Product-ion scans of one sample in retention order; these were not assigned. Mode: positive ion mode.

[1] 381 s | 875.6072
- above 25% of base peak: 284.2914 317.0507 341.3035 348.1928 421.3660 438.2915 439.3476 460.2879
- 5-25%: 179.8812 184.0619 300.1261 314.2723 327.2921 395.2463 396.2675 407.4102 420.2845 437.1794 444.3451 454.2425 454.2892 465.2998 480.2496 483.1796 483.2627 506.3223 513.2941 516.3276 521.7394 523.2766 531.3126 544.3467 684.5349 788.6384 817.5037 828.4964

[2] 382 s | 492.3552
- above 25% of base peak: 104.0980 107.0787 115.0922 130.0802 135.1111 136.0122 136.0331 155.0019 172.9133 184.0683 210.2175 211.0347 264.0557 270.1621 277.1095 306.0767 318.3122 319.3134 320.3278 321.3335 327.2812 328.2789 338.3319 339.3361 353.3074 354.3115 368.3147 382.9668 418.3111 420.3495 429.1075 430.6750 446.2697 447.2840 448.2804 490.3150

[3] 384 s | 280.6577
- above 25% of base peak: 57.9250 104.1005 107.0808 109.0913 112.9821 123.0768 123.1099 125.0847 125.1003 128.8623 135.1101 136.9252 145.0995 149.0147 154.1247 154.9365 163.1426 165.0464 167.0384 172.9474 178.0420 180.9515 184.0676 190.9606 192.9517 195.0263 198.1002 210.9588 219.1697 228.9780 236.9871 240.0999 261.0095 264.0493 272.1377

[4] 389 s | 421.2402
- above 25% of base peak: 401.1578 419.2725
- 5-25%: 78.8722 98.9778 139.9573 146.9750 153.0458 155.0082 164.9889 191.9737 199.0899 221.0471 221.0706 236.9902 243.1088 255.2240 285.0984 289.0085 290.0919 293.1313 294.1383 303.1842 308.8887 314.8440 318.8671 321.1450 322.1475 323.2268 338.2414 356.3481 365.2400 377.1414 380.2076 383.1227 405.1766 419.1780

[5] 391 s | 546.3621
- above 25% of base peak: 104.1004 121.0611 133.0803 184.0693 461.2597 487.2775 488.2902
- 5-25%: 123.0128 135.0002 142.9340 161.1235 166.0448 169.1071 203.9677 209.0514 260.1424 261.2121 270.2964 273.2253 280.9782 291.2215 341.3041 353.1929 355.2074 390.2706 401.1739 451.9178 457.1902 461.2208 461.3046 475.2099 476.2427 485.2590 486.2657 509.0885 543.1268

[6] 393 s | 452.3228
- above 25% of base peak: 280.2964
- 5-25%: 55.0303 98.9779 117.0666 119.0775 121.0611 133.0792 134.1002 136.0077 136.0750 140.0609 142.0221 151.1041 155.0252 156.0649 166.0935 254.1510 269.7538 279.3399 281.2998 282.3003 287.1462 288.2043 298.3108 299.3135 308.9938 313.1977 337.1557 341.2927 345.1038 378.2749 391.3838 416.2403 431.3405 449.2910 450.2868

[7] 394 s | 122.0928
- above 25% of base peak: 75.9887 103.9458 106.0579 107.0653 108.0755

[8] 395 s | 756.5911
- above 25% of base peak: 313.1752 358.3655 399.2148 400.2178
- 5-25%: 113.9681 138.0463 159.0025 169.1305 184.0681 211.1448 263.7652 288.1301 328.2686 339.1534 359.3700 380.3474 393.2321 397.2785 399.8483 400.2844 401.2169 401.2540 401.3854 504.2613 523.2681 546.3591 659.2848 704.2951
- below 5%: 136.0681 179.0312 263.2044 264.1951 402.2947 402.7258 418.9156 504.2925

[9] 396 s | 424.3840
- above 25% of base peak: 109.0934 112.9929 122.0524 133.0928 135.1134 136.1166 139.1111 143.9609 166.0651 184.0706 194.9400 197.0765 218.9664 228.9762 246.9924 265.1009 269.2995 269.9855 293.0371 306.0627 307.9486 310.7200 313.3030 321.2116 324.3328 338.8671 339.2151 345.2845 354.2628 357.1295 358.1943 359.1325 367.2501 370.1420 376.3071 405.1563

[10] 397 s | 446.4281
- above 25% of base peak: 340.3538 384.3804
- 5-25%: 109.0954 131.0805 140.9759 146.1150 176.0353 184.0706 194.1353 199.0954 209.1371 279.1567 280.1615 283.1096 296.1206 300.2776 303.2949 311.7554 321.1625 322.3499 330.9301 332.1872 338.2595 341.2409 341.3545 359.2531 374.7764 385.0408 385.3803 388.0410 400.2774 405.1498 419.0656 419.1715 428.3906 429.4084

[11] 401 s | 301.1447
- above 25% of base peak: 93.0651 113.0522 118.9143 124.9956 133.1043 136.9247 149.0254 153.0201 154.9348 158.8685 164.9313 172.9478 187.1036 188.0900 190.9715 192.9525 198.9663 210.9600 285.1722
- 5-25%: 82.9579 111.0011 138.9234 150.9988 161.9604 162.9341 170.9099 184.0640 188.9177 196.9257 228.9762 246.9811 266.9994 275.1490 282.9390 286.1238 299.0619

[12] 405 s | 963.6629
- above 25% of base peak: 482.3224 483.3237
- 5-25%: 341.3011 464.3104 465.3123 484.3295
- below 5%: 108.9459 119.8447 124.0100 142.0339 153.1531 220.9051 234.1777 343.3318 355.3198 357.8369 402.1627 421.2828 448.6796 467.3279 468.9721 477.6895 480.3418 481.0174 481.9793 482.2050 485.3353 546.3466 547.7313 550.4119 553.7122 586.4407 697.8625 731.9206 821.3481 857.3708

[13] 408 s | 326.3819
- above 25% of base peak: 96.1089 98.9758 110.0994 130.1505 137.0980 151.9121 164.1911 168.0581 184.2002 185.0166 186.2149 187.2260 188.2182 211.0925 213.1178 219.0989 226.2477 230.9765 261.1958 268.2133 287.0938 291.2280 299.0550 311.1761 313.1973
- 5-25%: 119.0748 131.0031 140.0560 167.1103 259.8470 261.1700 286.1271 324.3077

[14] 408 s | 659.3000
- above 25% of base peak: 176.9419 184.0676 247.1957 259.1676 295.1149 322.1295 325.1718 327.1624 331.2172 337.1955 342.1823 349.1846 349.2292 350.2040 350.2933 375.2511 380.2733 395.6536 416.1627 429.7960 433.1848 437.2148 443.2091 446.2635 448.2747 490.7659 495.2275 510.2783 532.3538 547.1863 554.2513 587.6425 600.2635 611.3301 621.2723 656.3067

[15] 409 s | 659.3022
- above 25% of base peak: 126.0500 133.0745 165.0923 184.0707 239.1420 241.0873 281.9527 282.1565 291.2383 304.3007 327.1936 331.2171 348.1297 349.1714 369.2317 375.2382 379.2151 379.2654 385.3495 399.2069 419.2816 433.1741 466.0940 478.3227 487.2552 522.8625 530.2263 546.3724 553.2501 597.1093 600.3904 601.3561 612.9006 638.3228 639.2983 657.6226

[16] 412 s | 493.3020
- above 25% of base peak: 155.0027 184.0700 247.2306 320.3272 321.3340 339.2858 429.2856 447.2812
- 5-25%: 52.9108 96.9575 121.0940 135.0975 155.0217 176.9899 198.0473 208.1978 211.0322 211.9986 221.1183 226.9400 238.2480 307.1189 318.3152 319.0879 329.1670 335.2299 337.7371 341.2963 367.3539 428.4039 448.2816 449.3049 465.3349 475.2747 475.3276 491.3180

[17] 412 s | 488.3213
- above 25% of base peak: 176.9891 320.3230 445.2643 446.2753 447.2843
- 5-25%: 84.9378 123.1123 133.0609 136.9259 145.9984 155.0006 158.9742 159.1147 162.8278 165.0876 194.9969 220.9497 239.2347 256.1598 259.1746 276.0909 276.1174 280.3019 293.0105 300.9095 314.2728 320.1941 354.8067 364.0438 366.3003 367.3221 375.1548 411.7433 414.6673 448.2782 486.3867

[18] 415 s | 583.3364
- above 25% of base peak: 155.0047 235.1192 242.8388 248.1505 270.2766 328.3508 333.2830 340.2087 374.9727 426.2395 431.3067 473.1466 474.1429
- 5-25%: 83.0156 98.9757 109.0933 128.1427 137.1212 155.0333 157.0106 167.1694 184.0704 243.0186 269.1393 277.1689 284.2924 287.0128 302.2112 311.2609 339.1893 341.2990 342.3049 363.2423 488.2742 557.1812 565.3258

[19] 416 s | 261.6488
- above 25% of base peak: 108.8544 118.9141 130.0777 136.9231 139.1015 154.9344 161.1282 172.9441 174.9386 175.9454 198.9604 216.9791 226.9632 260.1355
- 5-25%: 109.0912 125.9069 133.9202 135.1155 148.1178 156.0969 162.9974 207.9388 209.0909 212.9753 226.9333 231.0035

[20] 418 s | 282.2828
- above 25% of base peak: 46.0574 93.0593 95.0758 107.0817 111.0723 118.9165 119.9252 123.1097 135.1087 136.9239 140.9829 142.9957 154.9328 170.9072 172.9524 175.9508 176.9604 177.1616 178.0392 180.9500 187.9317 188.9203 190.9878 191.9211 192.9505 193.9550 196.9731 202.0454 211.9662 214.9311 224.1159 230.9885 249.9842 280.2046
- 5-25%: 105.0623 177.8189

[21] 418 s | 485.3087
- above 25% of base peak: 445.2655
- 5-25%: 131.0622 145.9897 160.8128 176.9901 183.0354 210.0155 210.1164 261.1667 284.1046 300.6741 313.2676 320.1292 320.3285 329.1300 333.7990 338.2190 338.3398 341.3031 342.2448 353.2111 371.7589 372.2769 375.2193 380.2693 381.2048 417.4500 422.1541 427.2574 428.2504 441.3135 445.3265 446.2686 446.3029 464.2785 483.3409

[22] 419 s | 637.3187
- above 25% of base peak: 581.2391 582.2454
- 5-25%: 88.0444 120.0735 147.1173 155.1243 159.0015 172.0616 190.1641 226.9592 264.2663 284.0278 297.2208 299.1928 309.1650 328.2215 337.0253 346.8392 347.1987 353.2652 385.2363 393.0816 394.0870 400.2379 435.3244 466.1801 479.3389 493.3966 495.4049 513.2807 519.3112 525.1774 526.1854 588.3328 619.0433 634.3582

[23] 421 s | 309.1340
- above 25% of base peak: 95.0817 107.0786 111.0177 114.0868 118.9142 131.0781 133.0996 133.8996 135.1110 140.9852 148.1227 149.1245 154.9383 161.0879 161.1056 165.1228 171.1153 183.0839 192.8925 192.9699 206.9217 212.9812 214.9748 225.0730 234.1378 235.1496 254.9918 275.1422 307.2087 309.1331
- 5-25%: 218.1015

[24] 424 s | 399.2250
- above 25% of base peak: 137.0863 159.0024 160.0069 163.0078 197.1273 274.2488 313.1844 383.1498
- 5-25%: 58.9181 109.0176 118.0761 119.0119 127.1447 136.9233 148.9667 153.0497 157.9934 193.0087 221.1386 243.0684 250.9574 255.9958 265.0848 272.2328 296.2165 296.2953 297.2961 307.3171 309.1439 314.2229 328.1240 330.1597 337.0750 340.3548 349.2330 363.0948

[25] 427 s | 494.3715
- above 25% of base peak: 320.3274 322.3434 323.3465
- 5-25%: 98.0881 113.1254 123.1164 135.1133 142.0219 151.9660 155.0041 158.8408 163.0788 184.0694 191.0978 205.1568 208.2030 224.0921 230.1486 246.9923 321.3308 322.2899 324.3484 338.3351 340.3531 341.3325 341.3675 343.1692 393.1878 418.2977 418.3217 419.3220 420.3184 430.1629 456.2541 476.3474 478.3271

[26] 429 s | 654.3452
- above 25% of base peak: 338.3437 384.2722 390.2743 395.3767 396.2713 458.2795 525.1718 581.2433 581.7495 597.4301 599.2473 637.3018 638.2950 651.4890
- 5-25%: 105.0725 133.0803 146.0237 184.0652 245.2227 264.2659 290.1392 321.2337 323.1802 331.2162 337.2175 338.0254 376.3020 387.1989 400.2098 445.0498 478.8814 510.1840 580.3779 581.2916 648.6990 651.3904

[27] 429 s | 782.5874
- above 25% of base peak: 184.0679 723.5101
- 5-25%: 64.8921 72.9564 146.9725 160.8306 164.0025 178.9936 185.0775 190.8588 204.0869 259.1676 305.2419 350.9230 359.8380 376.0524 381.1702 403.2764 424.0697 431.1748 461.8086 472.2607 487.1893 493.2505 497.1776 501.7083 526.2936 534.6838 535.2958 554.2504 556.2099 575.2274 577.2045 631.4649 641.5236 743.2073

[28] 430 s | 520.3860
- above 25% of base peak: 346.3437 348.3616 366.3705 367.3737
- 5-25%: 98.9749 110.0640 112.0538 147.1100 155.0065 173.0101 177.1644 184.0692 220.1722 230.1156 249.1327 256.1211 262.2580 279.1302 282.0496 297.9208 313.2010 329.2205 331.2273 339.9815 346.1983 347.8736 349.3632 350.7553 357.2274 362.2574 371.2645 380.2618 474.2950 484.7552 509.4923 518.3593

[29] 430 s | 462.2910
- above 25% of base peak: 98.0871 99.0927 122.0261 133.0561 145.1642 157.1379 166.1960 174.1447 175.1440 181.1214 191.1613 193.1221 202.0767 208.1293 222.1398 226.1670 248.1210 250.9984 266.1456 271.1375 281.1348 283.1031 300.6778 326.3102 331.2343 342.2387 343.1964 350.1500 361.0769 373.1991 400.2417 402.1346 402.2564 446.2343 459.4090 460.3519

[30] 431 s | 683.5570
- above 25% of base peak: 353.2633 354.2644
- 5-25%: 133.0813 184.0653 208.1228 268.1776 282.0562 282.2100 282.9692 295.2004 308.2106 309.0285 325.2724 331.2162 344.8891 349.2330 350.2972 351.2525 355.2709 363.2161 366.2406 369.2202 389.9521 391.2615 393.7605 413.2831 415.2096 433.2388 478.3200 522.3667 533.1806 534.2239 564.3334 598.3934 601.2390 622.3839

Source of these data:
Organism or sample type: Homo sapiens
Instrument: maXis
Study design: Longitudinal sputum samples from cystic fibrosis patients were analysed by LC-MS/MS to see how pulmonary exacerbations change the sputum metabolome. Samples come from several patients across clinical states (exacerbation, treatment, post-treatment, stable).
Clinical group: cystic fibrosis
Extract: ethyl acetate then methanol
Material: sputum
Title: Old Sputum Longitudinal
MassIVE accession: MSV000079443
